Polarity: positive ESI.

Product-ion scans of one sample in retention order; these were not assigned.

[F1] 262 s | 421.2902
95.084/3 | 168.118/3
173.130/2 | 216.004/2
227.129/2 | 361.232/6
365.138/3 | 386.230/3
399.221/3 | 401.211/3
403.214/2 | 403.287/3
404.286/6 | 419.171/4
419.207/10 | 419.239/25
419.276/39 | 421.292/100

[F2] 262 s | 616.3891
191.959/32 | 229.924/30
245.934/71 | 246.922/37
247.930/35 | 265.947/31
269.940/59 | 287.947/53
289.941/43 | 331.953/68
373.961/44 | 391.970/31
393.970/52 | 413.981/36
476.003/37 | 477.984/33
540.005/80 | 558.021/100

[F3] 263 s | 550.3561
89.060/57 | 113.059/50
133.085/91 | 184.071/100
193.125/41 | 279.162/43
307.145/42 | 333.203/40
335.181/85 | 367.171/49
375.173/39 | 377.199/46
382.209/40 | 393.215/50
547.299/99 | 547.331/100
547.371/40 | 548.326/100

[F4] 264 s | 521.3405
89.060/9 | 125.093/12
143.108/10 | 144.091/5
147.089/5 | 209.118/8
305.125/4 | 319.179/5
327.117/7 | 340.205/6
351.210/5 | 386.867/4
415.156/5 | 459.275/5
461.287/7 | 518.319/10
519.328/100 | 521.344/77

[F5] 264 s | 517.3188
81.071/42 | 115.073/21
133.086/29 | 147.123/22
149.130/29 | 165.097/38
173.099/24 | 182.094/21
251.131/30 | 268.144/22
285.151/21 | 305.136/28
307.181/26 | 359.199/22
461.290/30 | 501.319/29
515.252/48 | 515.301/100

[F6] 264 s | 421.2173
107.086/6 | 109.059/7
123.040/9 | 157.086/6
173.096/7 | 211.090/7
212.095/10 | 231.128/5
233.115/9 | 283.094/5
361.247/5 | 401.267/6
403.280/8 | 406.971/5
419.241/48 | 419.277/96
419.355/7 | 421.222/100

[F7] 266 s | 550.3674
177.112/61 | 184.067/55
247.090/38 | 317.173/66
323.144/40 | 330.652/33
333.161/42 | 335.194/72
349.202/40 | 359.157/32
363.190/32 | 377.198/34
383.205/37 | 491.271/44
547.274/50 | 547.351/100
548.303/86 | 548.359/42

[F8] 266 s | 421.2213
97.067/11 | 128.065/9
201.045/9 | 211.094/31
233.113/37 | 235.090/9
249.113/8 | 249.149/8
261.101/8 | 277.115/8
277.176/9 | 285.178/9
361.234/23 | 385.283/12
401.261/10 | 419.243/94
419.275/100 | 421.224/71

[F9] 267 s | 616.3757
212.917/62 | 227.931/34
243.940/48 | 245.941/60
265.948/42 | 267.944/33
269.936/53 | 274.931/57
285.952/48 | 287.944/73
290.931/50 | 351.963/38
393.970/100 | 475.989/43
477.988/61 | 540.005/65
558.018/82 | 613.319/65

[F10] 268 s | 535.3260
123.039/7 | 177.087/11
205.126/7 | 217.152/10
303.130/7 | 308.159/7
309.164/7 | 319.178/8
326.208/7 | 346.173/9
360.182/9 | 393.223/9
419.234/15 | 515.279/16
517.301/9 | 532.285/10
533.309/94 | 535.320/100

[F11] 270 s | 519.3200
111.079/8 | 125.098/10
133.083/7 | 163.077/10
172.075/6 | 193.108/7
197.147/8 | 237.140/6
249.150/7 | 261.139/6
333.202/7 | 363.221/8
387.218/7 | 403.245/9
483.301/7 | 501.312/7
503.302/9 | 517.313/100

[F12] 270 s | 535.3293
133.085/8 | 146.095/12
171.098/7 | 177.057/6
185.084/7 | 233.069/7
249.146/10 | 301.218/8
305.166/6 | 317.173/9
419.241/22 | 433.255/8
457.290/7 | 475.281/7
477.290/10 | 518.306/6
533.307/100 | 535.324/98

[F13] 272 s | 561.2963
89.061/50 | 117.090/28
133.090/26 | 143.096/24
195.113/28 | 217.162/26
233.078/22 | 249.109/29
279.153/27 | 314.112/23
373.180/30 | 437.693/24
445.234/22 | 523.355/24
558.350/39 | 559.073/22
559.324/100 | 561.288/44

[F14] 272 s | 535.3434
89.067/9 | 133.088/18
151.075/8 | 158.094/8
184.074/11 | 212.099/8
275.129/7 | 291.178/8
317.178/10 | 319.149/8
335.183/15 | 369.196/8
377.227/9 | 389.231/8
419.241/16 | 420.245/12
477.272/8 | 533.307/100

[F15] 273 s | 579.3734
108.064/12 | 133.089/14
145.109/12 | 217.130/16
273.176/16 | 279.104/12
294.870/15 | 329.163/12
393.229/13 | 405.235/13
435.241/12 | 461.254/18
521.301/12 | 523.248/12
576.334/23 | 577.245/13
577.326/82 | 577.363/100

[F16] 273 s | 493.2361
97.064/8 | 127.075/9
155.105/10 | 183.126/8
188.109/9 | 189.090/12
209.156/9 | 249.109/10
265.138/9 | 282.165/8
285.089/10 | 323.148/11
333.186/9 | 426.150/9
433.257/9 | 475.303/8
491.296/66 | 493.239/100

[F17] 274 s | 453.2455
87.082/9 | 97.071/12
123.116/11 | 138.096/10
147.117/12 | 156.008/14
219.137/10 | 227.133/11
237.151/13 | 249.173/10
317.201/11 | 319.138/9
334.113/10 | 361.796/10
363.207/9 | 450.245/10
451.272/91 | 453.245/100

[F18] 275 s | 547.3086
143.109/40 | 151.114/38
155.074/37 | 157.085/40
171.102/50 | 213.112/71
345.154/38 | 359.205/55
361.195/39 | 373.225/38
387.232/36 | 401.218/73
509.297/37 | 511.290/38
529.298/100 | 545.226/43
545.296/78 | 545.356/88

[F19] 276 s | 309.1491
93.069/9 | 99.084/9
109.099/15 | 126.934/11
137.056/14 | 137.130/10
147.044/17 | 161.061/17
162.040/11 | 205.059/14
205.099/10 | 231.120/11
266.111/9 | 271.184/11
291.211/21 | 307.150/12
307.192/15 | 309.146/100

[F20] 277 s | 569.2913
89.059/15 | 124.082/8
133.088/13 | 157.083/11
172.990/8 | 177.116/11
188.104/9 | 189.124/8
237.785/8 | 259.124/9
317.208/8 | 325.159/9
371.185/8 | 551.298/9
566.298/20 | 566.384/12
567.318/61 | 569.297/100

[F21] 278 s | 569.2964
113.065/10 | 133.086/12
161.095/19 | 201.138/11
215.128/12 | 245.079/10
264.138/14 | 284.145/11
293.146/18 | 411.200/11
451.245/16 | 455.215/12
475.712/11 | 521.265/11
550.333/12 | 566.335/17
567.324/57 | 569.293/100

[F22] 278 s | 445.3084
84.089/12 | 111.080/10
135.080/9 | 165.124/9
199.146/9 | 227.132/24
339.073/10 | 343.223/15
389.192/15 | 415.975/10
425.312/12 | 427.269/11
434.207/11 | 443.192/14
443.237/47 | 443.290/10
443.374/10 | 445.310/100

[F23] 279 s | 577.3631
115.076/18 | 133.102/18
181.044/16 | 187.147/18
191.127/17 | 217.127/16
250.147/16 | 263.124/18
267.165/15 | 268.152/17
311.195/20 | 361.199/16
379.179/16 | 557.354/21
559.363/17 | 560.642/16
561.338/27 | 575.320/100

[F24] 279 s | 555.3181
87.044/15 | 113.058/13
121.064/12 | 141.075/14
143.106/22 | 155.098/16
245.131/16 | 267.156/25
297.182/16 | 329.195/14
335.187/16 | 519.525/12
521.335/19 | 552.312/19
553.240/13 | 553.289/34
553.323/32 | 555.319/100

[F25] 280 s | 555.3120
101.061/31 | 125.095/18
133.087/14 | 135.079/14
163.112/11 | 177.117/18
184.072/13 | 215.119/12
227.126/15 | 246.124/12
265.177/11 | 373.228/18
395.203/17 | 396.210/13
552.326/28 | 553.253/11
553.333/38 | 555.313/100

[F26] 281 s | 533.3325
177.108/22 | 184.070/35
217.146/26 | 227.130/24
231.116/22 | 245.136/28
293.138/31 | 333.203/22
345.227/38 | 355.209/26
369.233/26 | 373.225/56
387.228/24 | 497.310/31
515.329/37 | 518.329/23
531.289/100 | 531.327/62

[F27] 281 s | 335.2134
85.064/3 | 97.101/4
111.082/5 | 135.114/4
171.120/4 | 173.116/3
179.109/3 | 194.065/3
223.096/5 | 228.111/4
262.148/4 | 317.672/4
318.166/3 | 319.050/3
333.164/8 | 333.208/19
333.679/3 | 335.218/100

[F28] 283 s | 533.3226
184.075/26 | 221.140/22
245.139/30 | 269.117/13
276.146/14 | 291.126/17
317.173/27 | 345.147/13
345.228/19 | 373.212/18
374.220/13 | 391.173/14
417.224/25 | 419.239/13
497.308/14 | 515.323/27
530.658/14 | 531.295/100

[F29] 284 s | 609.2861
89.058/19 | 123.080/14
143.104/15 | 151.071/15
177.112/17 | 208.115/16
227.171/13 | 244.148/16
283.175/13 | 290.152/13
305.149/14 | 520.296/13
606.310/16 | 606.395/19
607.308/38 | 607.344/60
607.412/19 | 609.283/100

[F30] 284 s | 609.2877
133.082/14 | 167.100/15
177.110/15 | 197.128/13
223.155/12 | 268.999/15
333.196/15 | 351.253/16
369.209/12 | 401.704/13
421.184/27 | 577.337/17
589.308/13 | 606.350/31
606.398/35 | 606.438/13
607.341/73 | 609.283/100
